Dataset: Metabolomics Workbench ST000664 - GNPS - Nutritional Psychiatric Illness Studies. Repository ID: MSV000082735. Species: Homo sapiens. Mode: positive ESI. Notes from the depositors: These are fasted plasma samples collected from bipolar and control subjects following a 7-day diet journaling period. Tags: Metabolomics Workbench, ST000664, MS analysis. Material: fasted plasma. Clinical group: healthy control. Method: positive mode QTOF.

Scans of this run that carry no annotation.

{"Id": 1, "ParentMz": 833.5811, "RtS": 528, "mzs": [195.0367,816.6845,774.5881,798.6799,520.4541,774.5637,184.0756,650.5984,576.4999,773.3748], "intensities": [100,26,24,23,20,20,19,17,16,15]}

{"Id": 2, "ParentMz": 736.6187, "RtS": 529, "mzs": [736.6086,619.6191,637.6309,701.5754,618.6250,719.5870,683.5601,264.2678,431.2816,178.9992], "intensities": [100,94,33,29,18,18,13,12,11,10]}

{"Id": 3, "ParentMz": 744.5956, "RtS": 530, "mzs": [184.0724,603.5461,659.6227,686.5886,470.3958,537.4518,727.5955,662.5553,264.2668,726.6754], "intensities": [100,93,35,20,19,18,15,15,14,13]}

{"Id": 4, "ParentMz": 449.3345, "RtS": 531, "mzs": [449.3339,59.0635,195.0402,197.0407,368.3359,391.0759,196.0339,196.1090,116.9690,255.0997], "intensities": [100,85,34,19,16,15,13,9,7,5]}

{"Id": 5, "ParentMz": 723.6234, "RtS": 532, "mzs": [706.5056,723.6174,59.0639,663.4528,608.5519,369.3520,579.3565,370.3545,580.3531,663.4279], "intensities": [100,94,15,10,9,9,6,6,5,5]}

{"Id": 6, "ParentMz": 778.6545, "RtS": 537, "mzs": [778.6512,743.6194,221.0495,473.3323,575.5002,519.4449,761.6074,193.0125,547.4641,672.6529], "intensities": [100,90,15,14,7,7,6,6,6,6]}

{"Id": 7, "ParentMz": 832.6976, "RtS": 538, "mzs": [832.6949,770.5887,772.6067,772.5820,195.0361,184.0724,615.5262,632.6348,672.6321,514.3421], "intensities": [100,28,22,20,17,10,8,7,7,7]}

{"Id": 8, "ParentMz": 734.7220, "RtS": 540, "mzs": [517.4223,439.3775,437.3629,545.4564,573.4902,717.6094,519.4403,635.6527,463.3788,547.4733], "intensities": [100,48,35,15,13,13,12,11,10,9]}

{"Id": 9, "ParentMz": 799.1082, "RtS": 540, "mzs": [411.0463,217.0180,605.0713,799.1036,587.0588,393.0369], "intensities": [100,60,34,16,5,4]}

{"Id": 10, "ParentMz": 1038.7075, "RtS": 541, "mzs": [389.0639,371.0545,195.0360,1038.7017,844.6890,844.6471,1021.8170,1021.8573,985.7621,116.9681], "intensities": [100,55,52,19,6,5,5,4,4,2]}

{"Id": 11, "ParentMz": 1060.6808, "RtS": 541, "mzs": [866.6496,672.6265,411.0454,217.0169,1060.6920,866.7192,672.6954,1000.7280], "intensities": [100,86,35,23,15,6,3,2]}

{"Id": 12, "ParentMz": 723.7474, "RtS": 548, "mzs": [59.0629,647.6531,370.3567,369.3529,705.6875,426.3634,425.3633,706.5089,60.0657,608.5623], "intensities": [100,35,34,22,20,9,8,8,7,7]}
